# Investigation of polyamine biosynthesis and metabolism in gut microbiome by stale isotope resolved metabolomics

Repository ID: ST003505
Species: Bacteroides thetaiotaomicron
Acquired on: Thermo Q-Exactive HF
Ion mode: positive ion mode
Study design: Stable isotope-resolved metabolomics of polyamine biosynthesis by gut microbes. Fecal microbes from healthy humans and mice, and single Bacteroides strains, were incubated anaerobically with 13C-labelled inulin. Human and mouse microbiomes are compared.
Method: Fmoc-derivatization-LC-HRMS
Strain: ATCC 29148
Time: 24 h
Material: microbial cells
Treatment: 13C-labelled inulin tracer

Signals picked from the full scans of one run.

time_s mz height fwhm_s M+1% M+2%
427 256.263 9.4e5 10 - -
427 412.187 4.7e6 11 25 -
427 132.066 3.4e6 5 10 -
427 94.046 2.1e6 19 - -
427 523.219 1.8e6 12 35 -
427 256.129 1.6e6 13 - -
427 254.591 1.5e6 12 - -
428 304.871 8.3e5 6 - -
428 466.198 1.8e6 13 34 -
428 349.111 1.3e6 16 - -
429 169.097 9.4e5 13 - -
429 355.592 8.7e5 13 51 -
430 212.103 5.3e6 11 10 -
430 244.086 4.8e6 13 27 -
430 468.171 2.9e6 14 26 -
430 217.057 2.3e6 14 - -
430 186.124 2.0e6 13 - -
430 551.198 1.6e6 9 47 -
430 675.732 1.6e6 15 - -
430 232.578 2.4e6 11 30 -
431 548.142 1.5e6 16 28 -
431 339.617 1.3e6 16 60 -
431 414.113 1.2e6 14 21 -
431 316.285 9.1e5 22 25 -
431 544.204 8.1e5 8 64 -
431 354.134 7.7e6 12 21 4
431 402.156 5.5e6 11 37 18
431 132.066 4.7e6 5 - -
431 244.264 3.8e6 10 18 -
431 364.618 3.1e6 15 31 -
431 226.062 2.8e6 12 32 -
431 679.242 2.6e6 18 - -
431 675.230 1.8e6 14 - -
431 464.218 1.7e6 18 - -
431 437.129 1.6e6 13 33 -
431 517.174 1.1e6 9 58 -
431 551.699 1.0e6 10 70 -
431 524.169 9.6e5 10 75 -
431 410.198 9.5e5 12 - -
431 694.213 8.7e5 18 51 -
431 209.068 8.7e5 11 23 -
431 332.316 7.6e5 9 - -
432 348.610 4.0e6 16 9 -
432 176.055 1.9e6 13 - -
432 676.233 1.8e6 14 71 -
433 98.512 2.4e6 5 - -
433 394.176 9.0e5 13 - -
433 426.337 2.1e6 9 - -
434 79.018 2.2e6 34 - -
435 255.076 1.6e6 10 17 -
436 130.008 6.9e6 4 - -
436 678.239 6.3e6 18 - -
436 480.213 5.8e6 11 32 4
436 218.065 4.5e6 13 24 -
436 114.092 2.3e6 22 - -
436 680.245 2.1e6 21 - -
436 304.285 1.1e6 9 27 -
436 336.260 9.6e5 7 - -
437 439.145 2.2e6 15 26 -
437 259.584 1.0e6 11 36 -
438 431.171 4.6e6 11 29 5
438 201.087 2.0e6 20 - -
439 175.108 2.9e6 13 - -
439 311.139 2.4e6 11 22 -
439 367.165 1.1e6 11 24 -
439 558.206 8.2e5 14 - -
440 328.154 8.4e5 11 - -
442 372.181 1.3e6 9 26 -
442 210.103 7.7e5 8 - -
443 383.196 4.8e6 13 24 14
443 451.186 3.4e6 12 24 -
443 483.190 1.4e6 9 - -
443 240.088 1.1e6 10 - -
443 183.113 1.1e6 10 - -
443 227.122 1.0e6 11 - -
443 441.682 8.1e5 7 - -
443 255.207 1.4e6 11 18 -
445 482.187 4.5e6 11 - -
445 331.144 1.5e6 9 23 -
445 441.181 1.2e6 8 24 -
445 243.106 8.9e5 9 - -
445 130.008 7.1e6 6 - -
445 239.586 3.7e6 13 - -
445 82.538 3.0e6 34 - -
445 200.139 2.4e6 11 11 -
445 444.189 1.9e6 9 - -
445 230.175 1.3e6 12 26 -
445 405.179 8.8e5 10 31 -
445 276.272 8.5e5 11 - -
446 426.700 8.7e5 12 - -
446 355.128 2.3e6 10 20 -
446 88.024 1.2e6 4 - -
446 278.279 9.5e5 9 25 -
446 274.265 9.1e5 8 - -
447 185.107 5.8e6 10 14 -
447 325.155 4.0e6 9 19 6
447 344.131 3.0e6 9 21 7
447 100.040 2.6e6 10 - -
447 114.092 2.2e6 8 - -
447 236.141 1.1e6 10 - -
447 272.258 9.7e5 11 28 -
448 376.163 9.9e5 8 - -
448 227.070 9.5e5 22 - -
448 148.060 1.6e6 11 - -
448 213.547 1.4e6 10 - -
448 319.144 8.7e5 8 27 -
449 466.198 2.1e6 11 - -
449 91.028 1.2e6 39 - -
449 100.033 1.0e6 135 - -
449 118.065 1.9e6 12 10 -
450 670.272 8.5e5 11 48 -
451 370.129 1.8e6 10 - -
451 88.024 1.0e6 2 - -
451 130.050 1.0e6 10 - -
452 111.039 7.9e6 5 - -
452 102.034 7.0e6 5 - -
452 94.046 2.6e6 28 - -
452 110.020 1.8e6 27 - -
452 81.521 1.5e6 40 - -
452 225.055 1.2e6 12 - -
452 130.008 7.0e6 6 - -
452 102.510 1.8e6 85 - -
452 579.281 9.0e5 13 - -
453 276.594 3.7e6 10 35 -
453 258.279 3.3e6 8 21 -
453 123.041 1.8e6 62 - -
453 318.145 1.4e6 10 - -
453 574.213 1.0e6 11 37 -
453 185.023 7.7e5 37 - -
454 88.024 8.7e5 3 - -
455 130.008 6.4e6 3 - -
455 347.335 3.3e6 9 - -
456 113.964 1.8e6 35 - -
458 130.008 6.7e6 2 - -
458 264.159 3.1e6 10 - -
458 457.187 2.8e6 10 28 -
458 390.358 2.2e6 9 - -
458 359.114 2.2e6 10 - -
458 120.081 1.1e6 11 - -
458 492.213 1.0e6 10 30 -
458 266.166 1.0e6 10 21 -
458 166.086 9.3e5 12 - -
458 318.300 3.2e6 11 22 -
458 362.326 9.6e5 7 - -
458 179.061 8.0e5 103 - -
460 130.008 6.6e6 11 - -
460 98.512 3.6e6 33 - -
460 110.020 1.7e6 4 - -
460 452.181 9.6e5 10 23 -
460 145.035 1.3e6 78 - -
462 238.126 1.9e6 9 17 -
462 551.250 1.7e6 10 - -
462 171.092 1.6e6 9 - -
462 295.102 9.4e5 9 - -
463 294.301 4.7e6 12 20 -
463 508.202 4.0e6 7 25 -
463 289.284 3.6e6 13 - -
463 149.023 2.0e6 28 - -
463 154.990 1.6e6 45 - -
463 296.308 1.5e6 13 - -
463 467.197 1.1e6 5 43 -
463 420.155 1.1e6 9 25 -
463 139.018 1.0e6 14 - -
463 256.113 9.8e5 7 41 -
463 480.249 8.9e5 16 36 -
463 264.102 8.0e6 7 29 -
465 252.594 3.6e6 8 26 -
465 453.160 2.1e6 9 33 18
465 234.078 1.9e6 8 30 -
465 635.831 9.7e5 11 67 -
465 448.681 9.6e5 5 59 -
465 441.203 7.9e5 12 - -
465 412.195 6.5e6 12 - -
465 225.073 3.5e6 9 34 -
465 215.103 2.8e6 13 15 -
465 191.060 2.0e6 8 22 -
465 189.123 1.8e6 13 - -
465 385.149 8.5e5 5 44 -
465 256.263 7.8e5 10 - -
466 226.063 1.5e6 8 25 -
466 397.212 1.3e6 13 33 -
466 182.055 1.2e6 8 - -
466 344.107 1.0e6 7 - -
466 306.110 9.0e5 7 20 -
467 220.062 8.8e5 7 - -
467 414.201 8.7e5 12 - -
467 281.597 7.6e5 10 35 -
468 240.138 1.2e6 10 - -
468 384.163 1.6e6 11 - -
468 373.623 1.2e6 6 56 -
468 192.138 9.2e5 12 - -
469 284.128 5.1e6 9 21 -
469 413.198 3.7e6 11 - -
469 392.138 1.4e6 6 69 -
469 106.050 1.3e6 10 - -
469 532.244 8.9e5 9 - -
469 365.607 8.4e5 6 43 -
469 228.196 6.9e6 13 16 -
469 189.044 6.6e6 11 20 -
469 524.239 6.6e6 11 - -
